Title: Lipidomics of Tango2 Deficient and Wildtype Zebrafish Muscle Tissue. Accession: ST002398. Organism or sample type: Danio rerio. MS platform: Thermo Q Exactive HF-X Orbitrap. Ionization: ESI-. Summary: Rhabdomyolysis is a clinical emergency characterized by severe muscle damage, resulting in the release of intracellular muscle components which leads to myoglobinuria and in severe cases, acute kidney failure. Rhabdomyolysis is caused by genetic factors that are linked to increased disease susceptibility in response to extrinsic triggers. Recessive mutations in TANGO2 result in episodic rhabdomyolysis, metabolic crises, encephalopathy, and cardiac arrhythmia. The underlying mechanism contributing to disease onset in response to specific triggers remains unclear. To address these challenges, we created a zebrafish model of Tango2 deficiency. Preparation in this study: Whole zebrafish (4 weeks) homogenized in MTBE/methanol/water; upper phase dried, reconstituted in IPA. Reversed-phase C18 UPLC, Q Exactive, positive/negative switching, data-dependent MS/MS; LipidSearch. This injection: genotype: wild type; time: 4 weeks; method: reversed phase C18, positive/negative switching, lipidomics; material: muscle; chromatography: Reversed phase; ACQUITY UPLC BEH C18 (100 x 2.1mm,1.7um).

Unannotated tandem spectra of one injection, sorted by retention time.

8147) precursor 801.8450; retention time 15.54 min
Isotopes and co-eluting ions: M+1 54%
157.1785: 15.8, 416.0569: 19.4, 427.0360: 18.4
460.9017: 17.7, 801.8481: 100.0

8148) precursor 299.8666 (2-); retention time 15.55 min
60.9455: 6.0, 68.9948: 5.0, 112.9847: 24.4
219.8454: 18.7, 221.8427: 39.7, 228.9032: 5.4
246.8703: 8.5, 248.8669: 18.2, 260.8850: 11.6
261.8928: 47.0, 262.8822: 28.7, 263.8899: 100.0
299.8676: 4.8, 301.6488: 5.0

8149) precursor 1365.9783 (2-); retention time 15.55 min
121.4465: 32.0, 135.2726: 31.3, 203.8366: 31.1
232.3781: 31.4, 248.3099: 39.5, 301.6502: 78.1
707.5735: 100.0

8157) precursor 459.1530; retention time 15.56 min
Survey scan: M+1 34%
218.9870: 6.9, 245.0911: 100.0, 379.0016: 2.3
459.1525: 31.6

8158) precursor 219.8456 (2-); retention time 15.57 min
60.9407: 0.8, 129.8665: 1.3, 143.8982: 0.8
159.8931: 1.0, 160.8416: 11.4, 166.8651: 0.5
184.8763: 1.2, 201.8349: 2.6, 201.8795: 0.9
202.8864: 1.6, 219.8455: 100.0, 237.8560: 0.6

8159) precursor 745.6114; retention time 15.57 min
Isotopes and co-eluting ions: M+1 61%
93.8913: 76.4, 145.0637: 71.7, 171.0653: 79.6
238.1870: 84.4, 289.0266: 100.0, 500.9876: 78.3
555.0256: 80.5

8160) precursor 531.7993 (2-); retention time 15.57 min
60.6743: 24.6, 99.9249: 29.0, 121.6519: 16.4
184.3735: 15.5, 217.0114: 54.4, 217.0376: 52.2
253.8068: 24.5, 257.8559: 24.9, 321.3055: 15.4
329.8260: 16.4, 343.8027: 74.8, 347.8365: 15.5
401.8086: 100.0, 411.6494: 16.4

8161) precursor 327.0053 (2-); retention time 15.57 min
59.3745: 1.8, 60.6721: 3.6, 118.4348: 1.7
199.8513: 3.1, 217.0141: 13.2, 240.9894: 3.7
258.9988: 2.4, 277.0098: 2.0, 278.9863: 3.0
286.9914: 11.8, 301.6989: 1.9, 307.0015: 26.3
309.2438: 2.1, 327.0062: 100.0

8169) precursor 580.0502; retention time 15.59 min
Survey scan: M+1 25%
160.8417: 0.7, 178.9104: 0.6, 187.9393: 0.7
218.1320: 3.6, 367.0369: 9.0, 491.0474: 1.3
559.0342: 1.8, 560.0464: 2.1, 580.0505: 100.0

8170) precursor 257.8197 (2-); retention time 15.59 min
219.8455: 44.0, 221.8425: 100.0, 257.8205: 2.2

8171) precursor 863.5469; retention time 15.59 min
213.0143: 82.5, 215.2441: 19.4, 219.1092: 100.0
396.0849: 22.2, 562.5711: 21.8, 584.3630: 21.3

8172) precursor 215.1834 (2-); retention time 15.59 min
60.9463: 12.1, 122.8938: 4.6, 125.8725: 100.0
126.8807: 6.5, 128.9948: 10.6, 153.1279: 7.0
157.8622: 19.6, 159.0426: 11.5, 166.9924: 27.1
171.1029: 5.4, 182.8598: 50.1, 194.9874: 38.2
195.0062: 7.1, 197.1185: 6.8

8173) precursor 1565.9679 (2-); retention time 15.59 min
162.2095: 27.4, 170.3705: 28.5, 196.5695: 29.2
198.8502: 29.2, 217.9163: 27.5, 298.4395: 30.5
370.3033: 32.4, 562.1575: 27.5, 710.7003: 100.0
738.3307: 26.7, 764.9945: 30.1

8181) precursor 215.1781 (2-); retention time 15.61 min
59.0126: 5.5, 116.9950: 5.2, 122.8933: 5.9
125.8725: 100.0, 126.8803: 6.9, 128.9951: 11.1
153.1280: 7.7, 157.8624: 27.2, 159.0423: 6.5
166.9923: 21.9, 182.8598: 44.6, 194.9877: 33.0
195.0062: 7.2, 219.1118: 13.5

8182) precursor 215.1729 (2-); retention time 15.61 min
60.9394: 5.4, 60.9424: 8.7, 68.9946: 6.4
116.9956: 6.4, 125.8725: 100.0, 128.9953: 15.7
153.1286: 7.4, 157.8626: 30.2, 159.0428: 10.3
166.9921: 32.1, 182.8597: 54.1, 194.9877: 41.9
195.0071: 11.7, 219.0859: 8.1

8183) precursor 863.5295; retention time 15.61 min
99.0016: 26.4, 194.2351: 25.8, 213.0148: 75.9
219.0164: 100.0, 270.1343: 27.0, 282.2085: 27.1
435.0278: 45.8, 438.9219: 23.4, 445.5206: 26.5
486.6873: 32.1

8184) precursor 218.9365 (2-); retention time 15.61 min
60.6180: 14.8, 61.9874: 16.3, 129.8671: 14.0
132.9901: 12.8, 154.9925: 12.7, 160.8416: 100.0
170.9884: 41.0, 174.9895: 91.9, 175.0377: 20.2
178.9928: 49.3, 190.9937: 17.9, 198.9822: 36.2
198.9994: 43.4, 201.8351: 17.6

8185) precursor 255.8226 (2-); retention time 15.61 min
219.8455: 100.0

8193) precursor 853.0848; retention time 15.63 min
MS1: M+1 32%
110.0986: 16.9, 230.2609: 20.0, 720.6038: 15.6
745.0997: 17.7, 848.4781: 17.2, 853.0900: 100.0

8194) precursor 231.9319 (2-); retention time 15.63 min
84.9377: 24.4, 99.9249: 91.7, 100.9328: 42.2
115.9199: 56.7, 116.9277: 50.5, 127.8694: 28.6
129.9355: 37.5, 142.9435: 35.1, 143.9515: 46.1
144.9226: 21.8, 147.9464: 13.0, 175.9415: 100.0
186.9338: 51.3, 187.9417: 55.2

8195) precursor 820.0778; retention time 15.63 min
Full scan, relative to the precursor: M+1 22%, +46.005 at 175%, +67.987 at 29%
60.9400: 17.7, 60.9431: 25.6, 136.0716: 14.9
701.9723: 20.5, 820.0767: 100.0

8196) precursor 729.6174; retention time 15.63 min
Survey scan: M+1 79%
60.9477: 49.6, 60.9507: 35.3, 490.8374: 24.4
712.3763: 100.0

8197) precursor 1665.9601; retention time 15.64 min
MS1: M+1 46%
132.1609: 48.1, 390.2898: 44.6, 518.5606: 44.6
539.3480: 42.2, 712.4639: 89.9, 712.6092: 100.0
1385.8754: 69.6

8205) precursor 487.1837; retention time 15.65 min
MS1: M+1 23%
60.9450: 5.7, 60.9481: 3.8, 73.0398: 66.0
85.0398: 6.5, 129.9359: 2.8, 173.0585: 8.6
215.0291: 2.8, 215.0509: 44.5, 221.1541: 2.5
259.1069: 100.0, 413.9000: 2.9, 447.0001: 3.1
466.9786: 2.4, 487.1837: 60.5

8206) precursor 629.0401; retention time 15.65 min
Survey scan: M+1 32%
219.0958: 6.5, 261.9943: 1.4, 501.0193: 1.7
521.0323: 2.2, 609.0336: 2.3, 629.0396: 100.0

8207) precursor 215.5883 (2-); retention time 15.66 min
125.8725: 100.0, 126.8800: 8.5, 128.9953: 4.5
149.9328: 2.7, 153.1283: 3.4, 157.8623: 26.6
159.0424: 5.9, 166.9921: 12.9, 170.8712: 4.5
182.8584: 12.1, 194.9873: 20.0, 195.0062: 5.4
197.1197: 3.5, 219.1044: 10.6

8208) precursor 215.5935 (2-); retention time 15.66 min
60.7176: 6.5, 78.9183: 3.9, 107.4791: 4.0
125.8725: 100.0, 126.8805: 6.0, 128.9950: 7.0
153.1272: 7.1, 157.8627: 25.9, 164.9948: 4.5
166.9925: 13.0, 182.8603: 19.2, 194.9874: 21.3
195.0053: 5.0, 197.1187: 4.7

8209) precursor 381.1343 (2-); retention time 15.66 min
60.7157: 3.8, 96.9590: 4.5, 154.0533: 7.4
208.0764: 10.2, 216.3935: 15.0, 216.4200: 5.9
240.0656: 8.3, 273.8500: 2.6, 280.9892: 2.6
314.9875: 2.8, 320.9964: 3.6, 340.9803: 14.7
360.9945: 8.6, 381.1342: 100.0

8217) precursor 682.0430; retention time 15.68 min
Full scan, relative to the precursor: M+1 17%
143.0109: 24.4, 174.9127: 3.3, 213.0147: 34.5
229.0083: 5.4, 239.0120: 4.1, 257.0101: 3.0
453.0341: 100.0, 650.0516: 11.1, 682.0435: 47.4

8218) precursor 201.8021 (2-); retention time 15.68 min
159.8932: 11.8, 164.8357: 100.0, 166.8327: 31.6
201.8019: 84.9, 219.8455: 2.7
